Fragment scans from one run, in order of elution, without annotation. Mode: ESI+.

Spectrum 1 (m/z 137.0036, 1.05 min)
Product m/z	Relative intensity
97.9944	1000
98.9876	40
99.9892	46
100.0100	36
105.9786	52
106.9989	574
109.0158	34
110.0156	52
113.9858	39
114.9848	49
115.9837	46
116.0044	357
116.9072	32
116.9275	31
117.0051	35
125.0084	50

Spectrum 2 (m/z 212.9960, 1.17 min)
Product m/z	Relative intensity
89.9783	29
97.9934	304
100.9375	31
100.9875	27
106.9982	198
107.9956	34
109.0323	29
116.0047	97
116.9995	37
123.1119	28
125.9856	52
126.0129	33
132.0925	35
133.0389	41
134.9810	71
135.0529	106
137.0012	1000
137.0404	40
137.9966	154
138.9983	32
142.1333	32
143.0864	30
145.9752	36
146.0061	709
146.1043	31
147.0022	150
152.0383	29
160.9234	32
165.1086	31
174.0891	32
175.0543	39
176.0098	302
192.9875	29
194.9528	46
195.0974	28
197.0482	27

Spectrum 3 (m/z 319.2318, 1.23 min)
Product m/z	Relative intensity
116.9716	40
158.9650	46
161.9501	46
162.9727	1000
163.9801	53
164.9691	88
165.9793	42
166.1204	44
178.9653	38
180.9822	146
187.9717	38
200.9847	48
202.0725	54
204.0096	40
227.7372	40
238.9645	41
240.9868	605
241.9881	91
242.9896	122
244.8710	58
259.0004	39
261.0255	41
261.1091	42
277.0993	54
317.1231	47
317.2188	51

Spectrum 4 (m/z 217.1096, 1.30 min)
Product m/z	Relative intensity
97.9928	307
98.9929	94
101.9419	44
106.9983	271
107.9974	45
108.9970	53
116.0039	144
120.9878	46
134.9572	46
137.0013	1000
137.9990	244
138.8190	39
138.9985	205
140.0071	35
140.9981	124
143.0674	50
146.0066	754
147.0042	225
147.1262	41
148.0014	122
148.0474	37
157.0135	45
158.9224	36
158.9826	47
159.0041	57
159.0278	37
176.0085	191
176.9528	46
177.0057	145
178.9454	180
183.1001	36
196.9597	76
199.9590	37
201.0073	39
215.1246	38

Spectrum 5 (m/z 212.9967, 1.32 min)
Product m/z	Relative intensity
51.9080	32
95.0821	28
97.9938	270
98.9894	38
99.9880	35
106.9997	198
107.0483	27
115.0316	29
116.0036	68
119.0863	32
123.0810	29
125.0251	37
125.9892	36
134.9838	29
135.0507	89
136.9343	32
137.0008	1000
137.0815	30
138.0015	88
146.0059	650
147.0016	74
152.0384	30
162.9166	43
167.1103	39
168.0087	43
168.9671	38
169.1302	28
176.0072	320
177.0064	38
178.0905	38
179.1385	34
196.9226	38

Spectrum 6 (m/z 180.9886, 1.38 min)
Product m/z	Relative intensity
66.0621	68
93.9655	77
97.9683	132
101.0019	1000
102.0001	70
103.0042	53
105.9780	68
108.9969	99
111.9633	73
114.9830	179
116.9057	67
120.0089	63
123.9945	63
133.9126	77
134.9211	68
134.9566	189
134.9789	149
136.9422	94
140.0077	70
140.9987	58
141.9581	224
143.9852	78
144.1286	95
144.9864	342
149.9423	78
150.9508	73
159.0076	139
159.9502	60
159.9728	63

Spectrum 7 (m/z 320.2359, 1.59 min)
Product m/z	Relative intensity
107.0854	57
134.9823	60
162.9461	62
162.9732	1000
163.9776	44
164.9728	144
180.9816	132
183.0973	61
202.0386	61
212.9930	49
213.9584	68
226.9629	64
239.9871	79
240.9870	538
241.0562	71
241.9870	69
242.9835	157
244.9457	49
244.9757	36
260.0007	53
320.2355	54

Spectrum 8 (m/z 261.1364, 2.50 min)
Product m/z	Relative intensity
96.9249	98
98.9735	96
101.0055	72
101.9498	74
107.0832	98
112.9892	90
134.9435	94
136.9189	86
136.9531	92
140.9705	80
162.9696	78
163.0765	72
164.8989	82
174.1284	74
175.1463	74
178.9456	190
181.0668	108
183.9384	106
184.9530	94
185.9821	80
196.9224	117
196.9782	94
198.9160	90
198.9525	104
201.0410	78
201.1285	135
201.9621	86
202.9618	84
213.1642	86
215.8753	86
218.9921	78
220.0537	84
241.1631	104
244.9985	96
259.1258	94
261.1326	1000

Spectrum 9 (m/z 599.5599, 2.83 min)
Product m/z	Relative intensity
117.0857	488
140.1683	512
141.1474	430
209.1530	558
289.1787	674
291.8825	465
340.2456	488
373.2046	477
373.9893	488
380.1227	570
422.8840	605
428.8601	465
431.3409	453
442.8015	593
443.9525	465
460.4135	512
468.9751	453
470.0705	477
471.8414	488
473.8842	453
480.9379	453
483.1666	500
485.0014	418
487.4353	639
504.0413	546
511.8554	512
519.4894	1000
521.0236	430
528.4848	477
536.0268	453
539.8536	477
542.9936	500
557.1890	651
557.2830	639
592.8220	477
595.0727	546

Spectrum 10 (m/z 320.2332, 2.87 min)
Product m/z	Relative intensity
124.0013	81
127.0631	91
137.0565	74
137.0891	78
139.1076	117
160.1392	103
162.9729	1000
163.9732	50
164.9699	167
166.9630	97
180.9900	83
193.0457	78
219.0925	74
223.0937	87
239.0324	76
240.9881	821
241.9874	76
242.9848	80
261.1157	99
262.0331	76
318.0845	83

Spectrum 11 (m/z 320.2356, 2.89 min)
Product m/z	Relative intensity
134.9741	56
147.9528	71
162.9719	1000
163.9806	61
164.9715	68
166.9678	58
180.9824	108
181.9865	74
199.9924	67
203.9951	65
226.1777	58
238.1403	67
240.9853	666
241.0671	59
241.9734	55
241.9982	53
242.9903	132
244.9698	51
244.9877	101
245.0264	55
245.0825	58
261.8941	59
262.0229	56
262.1131	76
264.7394	59

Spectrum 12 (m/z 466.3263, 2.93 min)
Product m/z	Relative intensity
157.1050	90
166.0589	70
177.1409	76
177.8409	65
183.1189	72
185.1345	91
197.1349	64
199.1409	106
210.1328	67
219.1661	68
227.1791	65
229.1602	96
265.1383	76
283.1789	67
285.0710	68
287.9177	70
308.8991	112
308.9711	111
319.2543	175
320.2427	119
337.2513	297
338.2608	108
356.0088	83
356.6964	67
357.9153	72
399.0050	70
402.8947	78
412.2823	1000
413.2878	382
415.2852	65
418.1577	86
430.2955	821
431.3014	184
432.2990	72
448.3064	135
449.3037	135

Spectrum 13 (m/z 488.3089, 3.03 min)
Product m/z	Relative intensity
90.9760	266
144.9519	225
194.8306	214
203.1037	272
259.1317	266
295.1628	266
329.1801	231
340.0180	254
350.8824	225
352.9883	318
362.0616	266
384.9106	225
390.8571	225
392.1172	208
412.2874	196
413.2637	1000
413.3486	220
414.2633	341
415.1959	243
415.2783	208
416.2672	208
422.2416	278
428.6829	231
431.3037	208
436.2698	249
450.3117	249
452.2752	139
468.3417	225
470.2866	561
471.3098	266
471.3400	225

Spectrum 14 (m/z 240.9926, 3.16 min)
Product m/z	Relative intensity
121.9663	71
132.9449	58
135.0877	52
162.9730	1000
163.9768	37
180.9837	328
221.9447	78
224.1354	58
239.1678	50

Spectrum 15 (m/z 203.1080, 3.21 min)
Product m/z	Relative intensity
122.9640	165
126.0979	196
137.0028	270
137.1007	213
142.9388	178
144.9830	226
147.0755	156
147.9530	187
158.9926	226
160.9713	152
162.9717	1000
163.1046	161
163.9725	152
165.9922	191
168.9878	178
176.0089	187
176.1066	170
177.0878	161
180.9874	530
182.9669	174
185.1309	200
186.9580	191
200.9650	187

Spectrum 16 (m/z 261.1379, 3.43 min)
Product m/z	Relative intensity
98.0509	450
101.9538	450
127.1436	506
134.9996	506
136.9517	483
144.0784	460
147.1067	1000
162.0512	629
162.9723	719
164.9678	494
165.2108	438
177.9442	494
178.9475	506
179.9677	584
180.9429	932
181.1123	427
182.9389	450
184.9033	460
184.9520	517
188.9743	472
192.9265	517
193.0711	663
198.1364	460
198.9188	640
198.9581	517
199.9785	483
214.9609	450
218.1123	450
218.9685	483
219.0922	460
219.9562	607
219.9769	528
239.0597	472
241.1692	438
257.0946	573
259.2856	854

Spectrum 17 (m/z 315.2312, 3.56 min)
Product m/z	Relative intensity
109.0655	64
123.1226	74
126.1043	56
145.0162	74
147.1138	65
149.0222	68
156.9984	56
161.9598	53
162.9721	199
166.9933	65
180.9826	59
185.0384	71
186.9221	64
187.0555	59
188.9905	68
193.1059	90
199.9641	55
205.1164	83
213.9405	53
221.0021	53
234.0361	61
234.9565	64
234.9901	68
235.1276	70
238.9770	143
240.9895	208
253.2124	55
257.9758	58
258.9966	65
277.0688	53
277.3008	64
313.1733	312
313.2066	80
315.2268	1000

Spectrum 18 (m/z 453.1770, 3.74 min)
Product m/z	Relative intensity
129.0699	672
138.9738	775
167.1070	827
239.1554	775
316.9035	1000
324.3554	810
341.0759	775
376.2213	741
383.8767	603
414.6973	879
451.2173	534

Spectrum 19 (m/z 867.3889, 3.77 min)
Product m/z	Relative intensity
107.9625	88
248.1270	75
250.1785	73
437.1868	157
453.1647	1000
453.2382	82
454.1694	143
455.1731	51
456.1678	75
461.0435	71
484.0637	73
589.8356	75
615.8168	80
722.7171	78
733.8408	76
748.7973	84
766.4868	71
769.6364	69
810.3133	94
812.7967	76
863.4918	71

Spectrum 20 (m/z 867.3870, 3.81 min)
Product m/z	Relative intensity
229.0844	52
250.1781	52
317.1154	65
341.0532	54
343.2289	54
345.1712	54
356.9024	65
419.9537	62
427.1135	50
437.1836	60
438.1951	65
453.1667	1000
454.1674	308
454.2161	55
455.1690	333
456.1638	51
482.7895	51
598.1392	61
704.1313	50
711.8420	51
740.3619	50
760.3376	55
791.7513	58
797.7382	58
811.0261	57
812.6481	51
831.5656	60

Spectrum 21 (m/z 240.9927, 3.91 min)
Product m/z	Relative intensity
94.0408	25
97.0642	31
107.0566	39
129.0676	22
134.9755	25
137.0029	38
140.1424	21
143.0865	27
145.1221	24
151.1146	27
161.0876	21
161.9375	21
161.9653	28
162.8963	25
162.9737	1000
163.0010	24
163.9739	59
164.9710	51
165.0499	22
176.9661	26
180.9842	220
182.9843	31
183.0463	29
183.1082	41
193.0844	25
203.0755	24
203.9926	23
216.0420	29
221.1478	22
222.0129	21
223.1692	32
239.0877	21
239.1277	23
239.1618	169

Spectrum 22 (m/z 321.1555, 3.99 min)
Product m/z	Relative intensity
134.1040	79
136.1191	65
149.0542	86
152.9429	65
162.9725	963
163.9803	64
164.9667	70
165.9691	62
175.0359	67
180.9850	294
184.9767	62
185.1148	64
203.1439	62
204.0779	92
208.0349	70
211.0861	68
217.0439	72
219.1745	305
232.8994	64
239.0631	64
240.9886	1000
241.1518	194
241.9866	82
242.9818	166
243.2573	72
259.0966	75
260.0041	72
277.0961	64
277.2121	62
282.0100	72
282.1216	72
301.2118	65
305.2704	78
319.1358	118
319.2254	216
321.1529	258

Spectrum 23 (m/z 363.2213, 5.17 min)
Product m/z	Relative intensity
107.9666	475
139.0347	634
143.0815	451
147.1116	488
155.1040	439
158.9624	707
162.9673	488
167.0451	512
170.9572	500
181.1043	634
194.0423	488
200.1615	671
205.0085	500
206.9309	780
226.9508	598
235.1309	537
254.0687	439
254.1956	549
264.1344	537
278.8878	463
282.9020	695
286.3087	854
301.0733	646
306.1157	707
312.0044	695
313.9022	537
314.8762	475
320.8982	512
327.0779	512
328.3967	475
328.9235	463
340.3629	525
361.1108	463
361.1399	841
361.1870	463
361.2346	1000

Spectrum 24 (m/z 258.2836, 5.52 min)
Product m/z	Relative intensity
113.9198	48
123.0786	47
133.0892	56
134.9579	59
136.1211	55
138.0296	67
142.1283	42
173.1500	44
178.9885	64
179.9620	109
180.9864	58
181.9570	48
189.0809	61
195.0665	45
197.0200	49
208.2642	66
210.9498	60
219.0989	56
236.9471	45
240.1471	54
240.2736	87
256.1618	46
256.2633	133
256.2927	81
258.2797	1000

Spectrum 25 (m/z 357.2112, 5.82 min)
Product m/z	Relative intensity
99.0507	393
125.1296	410
139.0488	461
153.0510	325
173.0559	316
187.0527	812
198.9694	342
214.7655	444
219.0599	453
220.9323	786
223.1291	299
232.1434	333
242.1532	367
246.1620	299
247.1372	299
248.9051	350
249.0056	325
260.9450	444
266.2672	350
275.0323	385
276.9600	299
277.1522	385
277.2151	333
282.8974	350
288.9177	1000
289.3546	316
298.2379	393
299.1942	530
313.2079	393
315.1447	325
324.9074	376
333.9237	299
355.1841	710
355.2119	419
355.2766	821
355.3216	453

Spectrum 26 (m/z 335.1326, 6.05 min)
Product m/z	Relative intensity
133.9838	364
137.0957	286
149.1389	227
163.1068	234
175.0750	253
183.9706	266
196.1018	273
197.9709	266
199.0309	364
202.8027	227
211.1520	279
253.1112	325
256.3073	201
257.1454	253
257.9759	364
258.2776	1000
258.9934	292
259.2818	266
264.9304	273
266.9264	344
275.1837	299
276.8900	260
289.2221	227
291.9533	240
294.9673	247
296.2129	247
316.2055	266
321.3257	234
333.1054	234
333.2037	429
333.3374	286

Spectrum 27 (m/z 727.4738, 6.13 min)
Product m/z	Relative intensity
107.9606	392
135.0508	352
191.0681	328
208.0982	432
226.9520	384
250.1254	408
300.2112	304
301.1326	328
333.2046	392
395.9381	304
414.0454	304
419.1814	1000
440.7883	352
447.2385	368
451.2588	384
467.3539	408
478.8326	320
518.4695	336
555.3307	320
568.7358	320
571.1068	336
577.1395	328
587.9045	312
610.8197	344
627.3149	336
634.7996	344
646.0973	328
652.3622	392
673.7723	312
680.2197	336
685.0871	320
723.3444	496
723.4729	328
724.5333	376
724.7905	312
725.4175	336

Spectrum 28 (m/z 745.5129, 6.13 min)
Product m/z	Relative intensity
214.9264	92
226.9528	83
268.9594	63
301.1391	1000
302.1411	133
303.1391	78
319.1470	76
335.1074	72
362.9146	94
371.1623	66
463.1877	72
467.3527	302
468.3447	66
476.9573	68
486.7085	79
502.9522	85
522.8111	78
610.9771	85
621.7986	81
647.8287	74
655.8167	65
671.6919	72
700.8258	70
743.4286	46

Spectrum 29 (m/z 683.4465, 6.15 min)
Product m/z	Relative intensity
181.1233	343
182.0378	373
202.0840	431
226.9525	353
235.1311	588
235.1555	431
237.1099	441
248.1272	382
271.1449	500
288.9250	402
301.1376	1000
313.1906	461
327.9319	353
371.1748	353
401.2266	392
403.2065	373
409.2437	804
439.1640	431
455.3137	412
519.4439	382
527.2084	480
539.4886	529
551.2712	451
579.8005	519
587.2817	402
587.3203	402
595.7868	382
596.2630	431
597.3424	402
610.1356	373
642.0205	353
643.0598	373
648.2689	373
667.8333	373
668.8881	373
680.4764	392

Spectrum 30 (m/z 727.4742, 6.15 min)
Product m/z	Relative intensity
135.0530	478
158.9676	500
200.9538	446
244.0527	391
285.1181	435
287.1415	402
301.1391	435
331.2272	402
372.8746	413
403.2344	391
404.8868	380
419.1822	1000
452.8242	391
485.0542	446
518.8045	446
527.1612	446
579.8581	739
626.2231	413
656.3769	478
660.7593	391
664.7662	609
699.1876	380

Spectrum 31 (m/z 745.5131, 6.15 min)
Product m/z	Relative intensity
108.0825	68
209.0725	70
229.9111	66
277.0928	75
301.1403	1000
302.1432	107
307.1406	64
325.0656	81
337.2090	66
342.1796	86
355.1194	79
435.2645	81
449.3326	72
463.3202	81
467.3451	216
468.3552	106
468.8201	63
469.3457	79
475.1140	70
504.7433	77
528.8580	66
542.7109	70
545.3013	63
580.0354	63
610.8755	97
698.7613	82

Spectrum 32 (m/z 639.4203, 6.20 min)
Product m/z	Relative intensity
122.0935	344
243.9215	398
271.1476	398
283.0443	383
291.2328	351
301.1409	609
315.1939	359
322.9046	344
333.2144	594
359.2139	484
361.2339	719
362.2389	359
363.1866	398
363.2475	1000
365.2046	328
365.2757	367
381.1859	328
391.2460	367
406.9429	367
465.2704	375
477.0080	437
481.3037	336
494.7800	359
512.0660	328
528.0149	344
543.3961	406
550.8028	398
551.1999	414
553.2856	617
573.9814	422
577.1759	375
597.6183	359
600.9218	351
619.4217	351
637.1938	336
637.5335	359

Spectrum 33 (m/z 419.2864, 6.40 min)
Product m/z	Relative intensity
125.9749	633
151.0995	618
182.9357	588
194.0617	750
201.1315	691
219.1012	706
227.0679	633
230.9563	691
235.1340	603
243.2323	574
253.9324	868
264.1507	897
288.1810	618
293.1339	1000
295.1901	662
297.1528	647
300.9630	588
304.1306	750
305.2041	588
307.8629	677
318.8266	647
324.2119	750
327.9029	706
329.1872	780
339.1890	838
340.8699	633
345.0201	618
349.2587	824
350.8940	971
357.2000	706
363.0923	588
375.2142	647
397.8567	603
398.8896	794
400.8915	618
417.2227	735

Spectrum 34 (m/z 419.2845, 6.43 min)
Product m/z	Relative intensity
147.1140	583
214.9668	611
221.0496	653
223.0548	611
226.9508	722
251.1805	875
253.2889	666
258.8978	666
263.1102	819
266.0431	708
269.1426	597
273.0324	778
280.9791	583
284.9263	625
288.9146	611
293.1316	778
302.1034	694
302.1528	778
312.2014	653
321.1371	833
330.8430	597
331.1726	833
336.1424	680
336.2117	597
343.2441	569
343.2699	569
345.2234	597
353.1452	597
361.2249	1000
365.3827	736
375.1717	819
385.2463	653
388.2720	750
399.2433	569
412.1071	611
417.1527	611

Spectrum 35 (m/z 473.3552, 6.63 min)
Product m/z	Relative intensity
132.9837	817
133.0824	834
179.1010	850
192.1118	667
220.9403	583
226.9471	583
232.9173	617
252.8740	783
257.9954	767
272.9764	1000
288.9111	717
311.2524	783
324.8822	717
335.0921	700
335.1504	633
340.9211	650
377.1557	667
385.1602	583
388.9820	717
389.8972	617
392.8937	700
395.8420	533
396.2225	700
398.2059	700
406.8510	817
410.1496	617
415.8893	633
424.8833	600
429.1236	617
429.1712	550
434.0025	600
451.1310	667
455.2452	633
470.3952	450
471.2491	550
471.2877	633

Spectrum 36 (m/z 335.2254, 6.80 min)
Product m/z	Relative intensity
63.9820	62
95.0857	61
97.1208	81
121.0248	97
122.0715	54
128.9520	56
129.0696	64
153.1296	61
163.1169	56
175.1118	90
176.8042	65
180.9782	55
190.0948	64
197.9765	63
205.1236	61
206.1261	238
207.1285	56
219.1338	74
230.1671	57
231.1707	89
233.0874	77
234.1214	55
247.1302	1000
248.1349	176
249.1298	90
253.9383	77
265.1411	135
275.1653	235
277.2277	100
294.1577	60
294.2431	58
314.1698	58
317.2054	133
318.2157	134
333.1534	194
333.1964	196

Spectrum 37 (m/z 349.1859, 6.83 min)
Product m/z	Relative intensity
109.1007	192
149.0273	168
177.9256	168
181.0882	196
193.0841	176
214.9171	188
215.1039	196
217.1286	180
220.1432	844
222.1223	180
231.2193	168
250.1688	184
254.9481	236
260.9449	188
261.1430	708
262.1524	320
263.1071	1000
264.1097	176
264.9922	192
268.0497	236
274.1483	208
280.0989	188
281.9005	200
287.1984	184
289.1716	176
295.7783	204
300.1691	176
301.1774	672
302.2027	176
305.1865	232
306.2286	224
309.2035	240
314.1772	216
318.2580	176
329.2130	260
347.2219	568

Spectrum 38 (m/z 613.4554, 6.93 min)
Product m/z	Relative intensity
128.9570	64
166.0924	73
198.0808	70
261.1406	62
301.9864	59
306.1337	62
314.1992	65
317.2098	1000
317.9464	81
318.2132	258
319.2148	97
361.8879	59
448.8606	59
453.8163	56
473.8503	70
476.8444	73
480.8382	61
485.1424	77
523.7902	57
527.1938	56
568.8166	57
599.5244	57
613.4471	305

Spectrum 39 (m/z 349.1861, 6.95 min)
Product m/z	Relative intensity
149.0249	475
152.9107	512
163.0155	500
183.1160	662
187.1102	737
207.1112	637
208.1092	800
213.1933	475
219.1099	512
221.1001	612
249.1028	487
263.1140	487
268.1541	475
273.1408	450
278.8911	600
280.8723	487
282.8973	475
284.8893	587
297.6812	500
308.9058	512
308.9672	600
311.1857	700
318.2085	462
319.0716	612
331.1724	550
331.2630	462
333.3419	487
337.8961	462
347.1786	1000

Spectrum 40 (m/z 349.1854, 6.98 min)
Product m/z	Relative intensity
105.0702	467
107.9645	489
109.0987	544
110.0633	489
125.0183	433
144.0736	500
159.1255	422
180.1119	433
194.1281	489
195.0999	444
210.9048	411
214.9200	1000
219.0975	589
220.0979	489
220.9255	478
227.1577	611
251.0479	522
255.9215	500
258.9008	567
261.1410	411
262.9517	467
269.9398	433
272.2665	433
278.0706	567
284.8859	433
289.0894	422
293.1332	489
304.2588	700
309.0127	555
309.2016	755
318.1728	711
320.2459	489
329.2050	489
347.1823	888
347.2268	711
347.2555	844

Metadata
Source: Cyanobacteria
Acquired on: maXis
Study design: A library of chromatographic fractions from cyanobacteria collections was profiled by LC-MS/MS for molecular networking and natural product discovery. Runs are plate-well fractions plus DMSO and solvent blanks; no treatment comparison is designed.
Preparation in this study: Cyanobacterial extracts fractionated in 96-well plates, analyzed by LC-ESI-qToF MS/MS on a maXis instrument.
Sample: method: LC-ESI-qToF MS/MS, maXis
Study: Cyanobacteria
